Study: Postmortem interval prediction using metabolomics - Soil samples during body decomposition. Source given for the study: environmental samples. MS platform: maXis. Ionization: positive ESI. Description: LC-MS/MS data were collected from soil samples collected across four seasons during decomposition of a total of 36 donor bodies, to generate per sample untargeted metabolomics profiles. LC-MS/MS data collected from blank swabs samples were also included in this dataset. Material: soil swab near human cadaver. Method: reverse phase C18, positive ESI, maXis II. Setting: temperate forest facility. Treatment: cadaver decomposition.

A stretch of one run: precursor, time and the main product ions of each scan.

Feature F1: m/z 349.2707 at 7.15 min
HIGH, above 25% of base peak	349.272
MID, 5-25%	89.063,133.091,141.164,151.097,181.092,193.103,222.170,239.238,240.247,252.129,253.211,301.218,309.223,315.301,327.207,331.279,347.283

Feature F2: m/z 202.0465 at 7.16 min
HIGH, above 25% of base peak	202.048
LOW, below 5%	185.120

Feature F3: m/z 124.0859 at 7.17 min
HIGH, above 25% of base peak	124.088
MID, 5-25%	124.038,124.199
LOW, below 5%	124.297

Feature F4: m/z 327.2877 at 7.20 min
HIGH, above 25% of base peak	325.199
MID, 5-25%	107.088,109.102,181.190,193.163,211.177,269.135,325.123,325.160
LOW, below 5%	97.098,155.136,165.128,171.141,225.190,253.063,266.111,281.230,325.280

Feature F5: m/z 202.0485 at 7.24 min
HIGH, above 25% of base peak	202.013,202.050
MID, 5-25%	201.037

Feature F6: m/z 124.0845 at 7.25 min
HIGH, above 25% of base peak	124.085
MID, 5-25%	123.087

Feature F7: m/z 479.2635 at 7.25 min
HIGH, above 25% of base peak	477.329
MID, 5-25%	107.051,109.063,116.073,117.086,123.073,163.076,183.084,189.123,190.164,209.104,221.130,283.250,293.160,339.313,365.141,443.351,461.293

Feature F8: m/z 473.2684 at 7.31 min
HIGH, above 25% of base peak	133.971,175.161,212.999,217.179,231.000,261.102,300.266,343.137,371.208,455.317,471.335,471.381
MID, 5-25%	138.993,156.989,191.171,212.970,263.210,471.424

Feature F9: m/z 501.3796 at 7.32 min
HIGH, above 25% of base peak	501.373
MID, 5-25%	261.122
LOW, below 5%	110.110,135.105,177.129,185.019,189.051,261.098,297.109,307.244,355.711,361.274,381.261,388.252,447.377,471.319,485.338,498.283

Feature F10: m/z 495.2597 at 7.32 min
HIGH, above 25% of base peak	121.108,124.123,167.041,173.104,179.075,181.070,187.148,239.124,295.195,365.198,380.358,439.220,441.219,455.325,462.292,479.376,492.352,493.352

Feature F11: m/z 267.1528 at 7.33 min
HIGH, above 25% of base peak	149.126,167.112,207.088,209.117,251.197,265.149

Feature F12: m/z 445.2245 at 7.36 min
HIGH, above 25% of base peak	443.346,445.227
MID, 5-25%	97.097,115.076,171.126,207.169,231.148,233.222,239.173,243.174,259.008,309.274,316.105,367.333,372.159,403.309,428.329,442.341

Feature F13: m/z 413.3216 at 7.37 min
HIGH, above 25% of base peak	413.321
MID, 5-25%	109.068,175.118,301.197,324.298,396.353,397.314,411.352
LOW, below 5%	135.115,161.111,187.155,195.146,213.163,241.202,247.242,295.104,327.235,373.199

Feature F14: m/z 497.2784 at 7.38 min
HIGH, above 25% of base peak	121.097,165.128,177.123,261.098,277.208,278.196,278.224,295.223,441.199,495.203,495.359
MID, 5-25%	125.093,156.097,175.156,261.119,300.271,307.163,385.111

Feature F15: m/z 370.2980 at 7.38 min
HIGH, above 25% of base peak	370.297
MID, 5-25%	95.049,105.999,173.132,186.099,209.088,249.189,257.150,289.285,293.261,325.315,333.187,335.332,351.262,353.362,368.351
LOW, below 5%	355.273

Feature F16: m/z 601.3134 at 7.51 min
HIGH, above 25% of base peak	601.306
MID, 5-25%	117.090,315.067,315.097,365.140,527.229
LOW, below 5%	175.132,179.071,233.167,259.033,291.207,389.243,427.192,471.155,471.184,499.247,500.247,545.253

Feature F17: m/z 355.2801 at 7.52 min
HIGH, above 25% of base peak	331.310,355.279
MID, 5-25%	90.052,97.101,185.120,187.101,207.211,211.068,213.197,223.202,239.195,265.992,314.279,332.283,337.294,353.178,353.270,353.311

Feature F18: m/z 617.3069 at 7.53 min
HIGH, above 25% of base peak	617.304
MID, 5-25%	269.129,315.094,561.238
LOW, below 5%	179.066,259.029,331.101,333.079,337.086,389.116,389.166,390.174,487.163,515.242,543.192,543.245,562.249,615.429

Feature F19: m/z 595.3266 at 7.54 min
HIGH, above 25% of base peak	99.003,155.067,180.989,198.999,253.052,465.185,539.255,593.440
MID, 5-25%	100.014,145.041,180.946,249.079,263.085,293.118,349.153,350.164,521.243,540.270

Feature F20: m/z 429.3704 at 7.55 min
HIGH, above 25% of base peak	393.357,411.365,427.336,429.365
MID, 5-25%	97.099,113.091,147.111,161.094,175.113,199.147,231.172,247.235,253.201,272.168,394.358,409.321,409.346,411.305

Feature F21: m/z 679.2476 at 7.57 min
HIGH, above 25% of base peak	337.105,365.133,366.141
MID, 5-25%	337.043,338.107,677.447
LOW, below 5%	366.083,367.141

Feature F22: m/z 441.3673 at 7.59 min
HIGH, above 25% of base peak	123.125,171.120,179.142,187.142,205.196,219.107,229.191,237.144,269.227,345.270,405.327,406.341,423.362,424.354,425.357,426.338,439.263,439.318

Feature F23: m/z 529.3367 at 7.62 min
HIGH, above 25% of base peak	177.053,223.063,251.056,269.055,325.125,381.185
MID, 5-25%	195.065,205.049,207.072,224.058,252.054,326.109,326.135,353.201,355.198,382.172,382.192,456.268

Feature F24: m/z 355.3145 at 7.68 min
HIGH, above 25% of base peak	97.057,97.081,131.091,147.081,151.115,163.134,165.064,176.077,181.128,225.180,284.265,292.303,301.281,309.284,320.308,331.284,331.316,350.309

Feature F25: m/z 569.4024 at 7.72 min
HIGH, above 25% of base peak	284.271,569.396
MID, 5-25%	93.069,137.134,265.250,266.257,283.223,283.262,287.271,293.190,415.273,497.239,514.249,530.490,548.533,549.488,551.412,567.421

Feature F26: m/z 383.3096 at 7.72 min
HIGH, above 25% of base peak	138.125,182.113,199.998,217.190,223.062,292.200,303.306,324.161,328.040,337.362,338.333,359.156,365.285,365.315,367.283,381.218,381.264,381.305

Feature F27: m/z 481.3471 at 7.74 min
HIGH, above 25% of base peak	481.349
MID, 5-25%	97.092,105.067,123.117,163.104,189.112,217.157,239.236,252.208,365.307,463.342,479.331
LOW, below 5%	125.031,125.087,163.059,275.064,295.269,479.245

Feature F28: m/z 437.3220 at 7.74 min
HIGH, above 25% of base peak	311.271,437.324
MID, 5-25%	105.076,121.100,135.116,161.136,165.020,173.140,216.169,267.218,279.215,293.203,311.211,419.296,419.344,421.246,435.259,435.322

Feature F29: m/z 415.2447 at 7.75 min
HIGH, above 25% of base peak	97.065,181.083,218.136,238.154,309.293,310.303,311.221,401.336,415.246
MID, 5-25%	96.068,119.089,160.116,202.095,237.144,257.115,283.111,399.294,413.379

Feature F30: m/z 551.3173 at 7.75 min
HIGH, above 25% of base peak	551.319
MID, 5-25%	105.073,127.073,163.081,212.129,237.066,249.129,367.329,401.381,495.251,548.368,549.297,549.408
LOW, below 5%	268.150,297.289,439.194,546.710,549.450

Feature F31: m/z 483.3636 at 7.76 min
HIGH, above 25% of base peak	483.364
MID, 5-25%	97.100,125.097,189.114,227.129,239.237,481.344
LOW, below 5%	95.049,95.083,123.119,163.055,188.131,190.117,237.213,240.249,431.345,438.327,467.375

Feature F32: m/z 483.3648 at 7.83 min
HIGH, above 25% of base peak	97.085,101.059,164.074,165.095,191.107,209.116,234.197,277.216,369.133,441.353,445.368,463.358,465.381,466.341,481.315,481.360,481.411,483.360

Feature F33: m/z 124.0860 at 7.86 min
HIGH, above 25% of base peak	124.089
MID, 5-25%	103.688

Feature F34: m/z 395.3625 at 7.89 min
HIGH, above 25% of base peak	395.367
MID, 5-25%	95.091,113.060,119.079,133.098,159.115,173.126,201.163,203.181,209.104,227.179,229.191,242.194,247.190,248.219,284.335,379.320,393.338

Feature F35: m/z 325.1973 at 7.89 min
HIGH, above 25% of base peak	325.195
MID, 5-25%	284.240
LOW, below 5%	95.087,137.138,183.136,201.186,211.106,247.242,265.141,269.130,291.273,307.265,323.129,323.260

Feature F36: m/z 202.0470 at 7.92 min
HIGH, above 25% of base peak	202.047
MID, 5-25%	167.149

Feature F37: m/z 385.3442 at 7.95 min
HIGH, above 25% of base peak	193.199,367.308,367.322,383.298,383.345,385.341
MID, 5-25%	107.085,119.089,159.115,175.153,187.158,199.126,220.206,227.162,241.206,249.174,269.157,383.250

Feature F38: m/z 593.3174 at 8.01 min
HIGH, above 25% of base peak	99.050,183.137,187.099,193.119,231.063,261.225,264.172,277.194,279.225,280.231,297.238,411.321,537.266,537.396,550.395,551.350,570.406,579.385

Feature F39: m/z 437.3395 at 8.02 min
HIGH, above 25% of base peak	437.340
LOW, below 5%	123.128,133.071,157.106,187.106,227.135,261.187,273.246,281.221,282.239,308.229,365.223,375.287,379.298,419.338,421.288,435.340,435.390

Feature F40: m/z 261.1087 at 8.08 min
HIGH, above 25% of base peak	261.111
LOW, below 5%	244.108

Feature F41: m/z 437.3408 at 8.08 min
HIGH, above 25% of base peak	437.340
MID, 5-25%	419.339
LOW, below 5%	135.120,155.070,172.097,211.126,233.188,236.114,239.141,250.161,251.138,251.179,265.147,267.202,287.239,295.211,359.274,435.320

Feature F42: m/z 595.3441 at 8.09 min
HIGH, above 25% of base peak	595.347
MID, 5-25%	173.098,181.165,191.177,211.097,239.025,239.184,251.144,273.228,311.302,312.273,404.342,434.183,465.217,577.484,593.464,593.557,593.592

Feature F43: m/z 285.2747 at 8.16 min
HIGH, above 25% of base peak	285.274
MID, 5-25%	85.098,89.062,101.054,103.073,111.077,123.115,129.095,135.119,163.112,177.148,187.170,191.169,233.219,247.245,265.255,266.244,270.246

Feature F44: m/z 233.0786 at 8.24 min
HIGH, above 25% of base peak	233.076
MID, 5-25%	193.103,205.073

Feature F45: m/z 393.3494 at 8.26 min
HIGH, above 25% of base peak	81.063,83.081,95.080,97.102,135.118,139.141,197.131,240.154,295.212,391.282,393.352
MID, 5-25%	145.097,165.173,175.145,187.152,225.168,239.237,391.303

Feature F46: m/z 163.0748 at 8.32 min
HIGH, above 25% of base peak	163.074
MID, 5-25%	105.032

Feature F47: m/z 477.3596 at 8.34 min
HIGH, above 25% of base peak	477.354
MID, 5-25%	168.058,181.117,219.144,259.199,334.273,365.172
LOW, below 5%	322.242

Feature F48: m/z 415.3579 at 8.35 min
HIGH, above 25% of base peak	415.355
MID, 5-25%	413.266
LOW, below 5%	159.113,173.129,175.112,189.128,193.197,221.219,225.155,255.214,289.251,301.139,355.295,379.328,380.341,397.351,398.352,413.199

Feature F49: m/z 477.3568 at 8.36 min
HIGH, above 25% of base peak	477.359
MID, 5-25%	137.132,138.057,181.131,193.082,241.188,252.220,261.209,281.155,283.165,313.237,393.241,417.291,457.301,461.309,461.403,461.446,475.321

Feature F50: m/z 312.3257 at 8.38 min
HIGH, above 25% of base peak	312.321
MID, 5-25%	99.076,105.032,107.087,149.055,156.101,167.115,239.151,293.053,293.206

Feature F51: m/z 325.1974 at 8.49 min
HIGH, above 25% of base peak	325.198
MID, 5-25%	163.072,171.120,186.186,323.302

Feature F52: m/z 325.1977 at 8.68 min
HIGH, above 25% of base peak	325.196
MID, 5-25%	149.133,251.170,269.113,323.130

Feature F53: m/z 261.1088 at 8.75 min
HIGH, above 25% of base peak	261.105
MID, 5-25%	99.084,183.126

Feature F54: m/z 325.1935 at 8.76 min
HIGH, above 25% of base peak	325.198
MID, 5-25%	137.061,247.203,256.263,269.246,271.239,284.264,307.194,323.194

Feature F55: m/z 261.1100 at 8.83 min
HIGH, above 25% of base peak	175.135,201.022,202.134

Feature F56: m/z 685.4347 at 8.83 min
HIGH, above 25% of base peak	99.081,101.097,115.078,117.093,173.103,175.107,175.130,180.146,215.172,227.114,233.158,291.218,317.194,355.066,425.311,466.380,483.328,665.236

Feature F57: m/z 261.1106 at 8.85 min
HIGH, above 25% of base peak	261.110
MID, 5-25%	260.134
LOW, below 5%	261.042

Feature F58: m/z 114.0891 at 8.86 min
HIGH, above 25% of base peak	114.092
MID, 5-25%	114.071
LOW, below 5%	114.187

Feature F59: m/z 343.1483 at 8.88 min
HIGH, above 25% of base peak	163.078,341.361
MID, 5-25%	119.091,147.084,156.129,162.863,164.077,259.241,341.218,341.292

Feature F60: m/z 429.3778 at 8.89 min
HIGH, above 25% of base peak	95.083,147.079,161.098,173.101,177.123,189.122,199.130,213.131,234.120,287.176,327.284,369.302,410.356,411.354,413.261,427.273,427.329,427.373

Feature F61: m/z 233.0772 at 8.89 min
HIGH, above 25% of base peak	233.075
MID, 5-25%	109.079
LOW, below 5%	190.906,214.135

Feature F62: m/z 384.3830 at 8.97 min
HIGH, above 25% of base peak	97.066,148.116,191.183,212.190,233.237,257.161,285.268,309.172,323.132,325.938,382.343

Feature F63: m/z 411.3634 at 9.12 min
HIGH, above 25% of base peak	97.088,99.085,111.104,111.116,161.051,199.137,203.165,219.991,257.187,273.241,293.120,326.276,376.338,392.380,393.349,406.416,409.311,409.340

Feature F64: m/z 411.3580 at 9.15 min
HIGH, above 25% of base peak	411.363
MID, 5-25%	95.089,98.979,109.106,123.113,130.021,147.108,148.032,157.051,161.128,169.103,171.120,257.031,277.258,409.316,409.371

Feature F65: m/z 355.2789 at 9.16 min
HIGH, above 25% of base peak	111.093,129.091,165.151,171.033,353.184

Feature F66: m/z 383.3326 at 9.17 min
HIGH, above 25% of base peak	100.079,109.102,124.085,149.101,153.161,163.109,177.126,197.114,201.159,213.161,297.253,314.337,338.333,339.338,341.362,363.226,381.211,381.323

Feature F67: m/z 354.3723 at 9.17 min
HIGH, above 25% of base peak	100.073,121.087,191.136,222.051,237.212,241.181,335.017,338.345,352.359
MID, 5-25%	267.336

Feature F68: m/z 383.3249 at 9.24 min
HIGH, above 25% of base peak	383.324
MID, 5-25%	99.037,147.116,159.116,167.181,177.104,339.353,347.222,367.380,381.315,381.352
LOW, below 5%	173.042,325.191

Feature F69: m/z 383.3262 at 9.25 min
HIGH, above 25% of base peak	383.325
MID, 5-25%	125.128,133.110,157.093,171.116,173.140,183.143,201.118,327.015,340.348,345.168,365.339,366.376,381.306
LOW, below 5%	137.125,237.216,255.169

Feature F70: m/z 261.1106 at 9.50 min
HIGH, above 25% of base peak	261.112
MID, 5-25%	202.047,245.217,259.207

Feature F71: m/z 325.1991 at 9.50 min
HIGH, above 25% of base peak	325.201
MID, 5-25%	88.117,110.862,111.123,194.188,291.197,323.188
LOW, below 5%	235.166

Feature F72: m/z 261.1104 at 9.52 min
HIGH, above 25% of base peak	261.113
MID, 5-25%	261.189,261.228
LOW, below 5%	261.036

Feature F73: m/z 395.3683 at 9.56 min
HIGH, above 25% of base peak	85.096,125.138,133.082,137.123,145.105,159.114,161.079,161.109,195.130,204.088,227.163,229.195,329.305,334.315,337.101,357.178,393.221,393.337

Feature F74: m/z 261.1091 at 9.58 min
HIGH, above 25% of base peak	261.107
MID, 5-25%	90.978,161.143
